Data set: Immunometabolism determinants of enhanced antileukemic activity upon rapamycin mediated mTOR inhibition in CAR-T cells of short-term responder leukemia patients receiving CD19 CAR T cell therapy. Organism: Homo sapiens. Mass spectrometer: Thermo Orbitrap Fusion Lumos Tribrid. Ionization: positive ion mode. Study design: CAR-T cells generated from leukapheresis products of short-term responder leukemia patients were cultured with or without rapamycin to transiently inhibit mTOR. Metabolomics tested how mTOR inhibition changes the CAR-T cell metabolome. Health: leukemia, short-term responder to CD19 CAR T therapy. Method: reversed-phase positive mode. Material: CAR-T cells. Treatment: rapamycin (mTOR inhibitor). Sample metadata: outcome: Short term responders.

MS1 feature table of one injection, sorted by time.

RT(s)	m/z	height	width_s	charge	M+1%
937	388.233	1.3e6	73	-	-
937	281.175	1.3e6	92	-	-
937	140.996	1.3e6	19	-	-
937	219.138	1.2e6	15	-	-
937	131.070	9.6e5	111	-	-
937	321.279	6.3e5	13	-	-
938	111.522	1.5e6	17	-	-
938	122.101	1.3e6	14	-	-
938	450.306	8.4e5	58	-	-
938	235.169	7.7e5	17	-	-
938	339.141	7.5e5	13	-	-
938	213.148	7.5e5	119	-	-
938	372.238	7.1e5	7	-	-
938	124.103	6.2e5	22	-	-
938	167.070	5.7e5	33	-	-
938	166.086	5.6e5	10	-	-
938	313.238	4.8e5	5	-	-
939	476.286	1.5e6	82	-	-
939	494.296	1.3e6	86	-	-
939	744.554	1.2e6	41	1	60
939	404.228	1.2e6	26	-	-
939	382.244	1.1e6	85	-	-
939	556.458	8.0e5	25	-	-
939	109.065	7.8e5	100	-	-
939	276.181	7.5e5	52	-	-
939	534.327	7.3e5	70	-	-
939	181.086	7.0e5	69	-	-
939	371.205	6.3e5	12	-	-
939	243.123	5.7e5	9	-	-
939	466.301	1.4e6	49	-	-
939	402.249	1.3e6	77	-	-
939	292.176	1.1e6	61	-	-
939	497.273	8.7e5	26	-	-
939	469.241	6.9e5	7	-	-
939	541.299	6.7e5	23	-	-
939	453.210	6.6e5	12	-	-
939	179.143	6.3e5	16	-	-
939	496.312	6.3e5	8	-	-
939	514.410	6.2e5	3	-	-
939	293.137	6.0e5	7	-	-
939	769.557	5.8e5	8	-	-
939	359.168	5.8e5	3	-	-
939	405.372	4.9e5	5	-	-
940	410.275	1.4e6	46	-	-
940	1002.285	1.2e6	30	-	-
940	171.102	1.1e6	100	-	-
940	452.249	9.9e5	72	-	-
940	398.239	9.5e5	52	-	-
940	289.165	6.8e5	9	-	-
940	401.178	6.5e5	11	-	-
940	477.231	5.9e5	5	-	-
940	481.279	5.1e5	5	-	-
940	438.270	1.8e6	81	-	-
940	434.275	1.8e6	54	-	-
940	155.107	1.7e6	146	-	-
940	410.239	1.6e6	30	-	-
940	352.197	1.2e6	33	-	-
940	441.247	9.6e5	22	-	-
940	113.017	9.4e5	46	-	-
940	328.212	8.5e5	53	-	-
940	471.220	8.2e5	7	-	-
940	575.304	7.5e5	5	-	-
940	474.270	7.0e5	43	-	-
940	413.216	6.6e5	30	-	-
940	123.093	6.1e5	8	-	-
940	524.307	6.0e5	12	-	-
940	416.301	4.8e5	11	-	-
941	359.244	1.9e6	3	-	-
941	234.132	1.7e6	4	-	-
941	237.149	1.6e6	84	-	-
941	432.259	1.5e6	72	-	-
941	113.060	1.4e6	130	-	-
941	360.202	1.4e6	73	-	-
941	448.254	1.3e6	109	-	-
941	236.130	1.2e6	4	-	-
941	454.265	1.2e6	56	-	-
941	319.194	8.6e5	12	-	-
941	510.291	8.3e5	68	-	-
941	357.152	8.3e5	5	-	-
941	474.306	7.9e5	66	-	-
941	355.211	7.9e5	112	-	-
941	557.293	7.5e5	13	-	-
941	467.225	7.4e5	4	-	-
941	520.312	7.4e5	55	-	-
941	311.222	7.2e5	66	-	-
941	151.148	7.0e5	52	-	-
941	366.212	6.9e5	11	-	-
941	685.436	6.8e5	4	-	-
941	192.102	6.2e5	19	-	-
941	501.376	6.1e5	4	-	-
941	515.283	6.0e5	7	-	-
941	395.168	6.0e5	10	-	-
941	528.426	6.0e5	18	-	-
941	285.132	5.9e5	6	-	-
941	504.280	5.8e5	10	-	-
941	533.256	5.5e5	4	-	-
942	223.133	1.3e6	85	-	-
942	422.239	1.2e6	21	-	-
942	105.954	1.1e6	31	-	-
942	413.324	1.0e6	5	-	-
